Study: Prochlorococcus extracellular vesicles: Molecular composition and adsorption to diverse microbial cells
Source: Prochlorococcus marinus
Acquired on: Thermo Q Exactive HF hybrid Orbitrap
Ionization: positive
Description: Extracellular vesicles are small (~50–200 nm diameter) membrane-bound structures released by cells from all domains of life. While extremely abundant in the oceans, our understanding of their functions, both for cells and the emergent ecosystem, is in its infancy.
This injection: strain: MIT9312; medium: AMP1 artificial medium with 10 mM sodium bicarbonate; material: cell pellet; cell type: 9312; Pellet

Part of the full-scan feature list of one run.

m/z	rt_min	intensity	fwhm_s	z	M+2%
365.947	24.76	6.0e4	58	-	-
237.987	24.77	7.1e5	69	-	-
142.061	24.77	5.1e5	104	-	-
200.042	24.77	4.2e5	77	-	-
142.052	24.77	3.4e5	95	-	-
208.039	24.77	2.9e5	93	-	-
115.087	24.77	1.8e5	112	-	-
437.997	24.77	1.1e5	44	-	-
295.978	24.77	6.3e4	60	-	-
194.059	24.79	2.9e5	93	-	-
129.066	24.79	1.9e5	112	-	-
227.018	24.79	1.8e5	71	-	-
184.037	24.79	7.9e4	92	-	-
225.021	24.81	6.4e5	76	-	-
243.207	24.81	1.4e5	97	-	-
240.998	24.81	1.3e5	63	-	-
110.009	24.81	7.6e4	88	-	-
304.175	24.81	7.2e4	92	-	-
111.092	24.82	3.6e5	21	-	-
99.067	24.82	1.5e5	108	-	-
212.986	24.82	1.1e5	68	-	-
523.895	24.82	8.4e4	56	-	-
199.006	24.84	1.9e5	68	-	-
167.013	24.85	3.7e5	93	-	-
100.025	24.85	7.7e4	95	-	-
231.983	24.87	3.5e5	60	1	27
238.988	24.87	2.9e5	69	-	-
241.019	24.87	2.8e5	51	-	-
163.123	24.87	2.0e5	4	-	-
145.097	24.87	1.6e5	109	-	-
242.020	24.87	8.3e4	33	-	-
195.032	24.87	6.4e4	93	-	-
239.021	24.90	6.2e5	57	-	-
269.011	24.90	3.3e5	77	-	-
184.075	24.90	1.8e5	93	-	-
196.017	24.90	1.7e5	51	-	-
226.021	24.90	1.5e5	77	-	-
142.054	24.90	1.1e5	92	-	-
94.547	24.90	1.0e5	6	-	-
337.934	24.90	6.0e4	52	-	-
178.123	24.91	5.1e5	117	-	-
240.022	24.91	2.4e5	57	-	-
189.062	24.91	1.3e5	94	-	-
203.007	24.91	7.7e4	81	-	-
158.015	24.91	5.9e4	54	-	-
88.076	24.93	6.0e5	118	-	-
193.063	24.93	2.0e5	93	-	-
88.051	24.93	2.0e5	112	-	-
100.087	24.93	1.2e5	103	-	-
124.044	24.95	5.4e5	94	-	-
82.014	24.95	4.0e5	94	-	-
454.961	24.95	6.0e4	44	-	-
202.040	24.95	5.9e4	78	-	-
